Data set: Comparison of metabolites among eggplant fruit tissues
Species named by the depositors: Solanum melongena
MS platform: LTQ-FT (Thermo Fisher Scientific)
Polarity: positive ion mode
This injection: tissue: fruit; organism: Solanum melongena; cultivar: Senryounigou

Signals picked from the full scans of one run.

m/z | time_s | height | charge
372.116 | 1055 | 1.7e3 | -
118.365 | 1055 | 1.6e3 | -
1101.620 | 1055 | 1.5e3 | -
363.104 | 1057 | 2.3e3 | -
355.127 | 1057 | 2.0e3 | -
380.042 | 1057 | 1.0e3 | -
726.155 | 1059 | 2.1e3 | -
372.134 | 1059 | 1.9e3 | -
356.122 | 1061 | 1.3e3 | -
355.047 | 1061 | 1.3e3 | -
810.890 | 1061 | 7.7e2 | -
721.198 | 1064 | 3.3e3 | -
472.238 | 1064 | 3.1e3 | -
603.218 | 1064 | 2.5e3 | -
381.036 | 1064 | 1.6e3 | -
378.016 | 1064 | 1.4e3 | -
1118.678 | 1064 | 1.4e3 | -
469.230 | 1064 | 7.8e2 | -
828.997 | 1066 | 2.5e3 | -
502.256 | 1066 | 2.2e3 | -
376.019 | 1066 | 2.0e3 | -
1118.777 | 1068 | 1.0e3 | -
1117.281 | 1070 | 2.6e3 | -
709.239 | 1070 | 2.3e3 | -
1116.880 | 1070 | 2.2e3 | -
249.206 | 1075 | 9.3e2 | -
829.196 | 1077 | 3.3e3 | -
540.612 | 1077 | 2.0e3 | -
811.376 | 1077 | 1.2e3 | -
1102.613 | 1077 | 1.2e3 | -
1102.755 | 1077 | 9.2e2 | -
610.298 | 1077 | 8.0e2 | -
236.184 | 1079 | 1.7e3 | -
1120.729 | 1079 | 1.4e3 | -
304.639 | 1079 | 8.2e2 | -
609.267 | 1082 | 1.3e3 | -
470.215 | 1082 | 8.7e2 | -
1101.534 | 1082 | 7.6e2 | -
1289.343 | 1084 | 3.1e3 | 1
707.115 | 1087 | 3.2e3 | 1
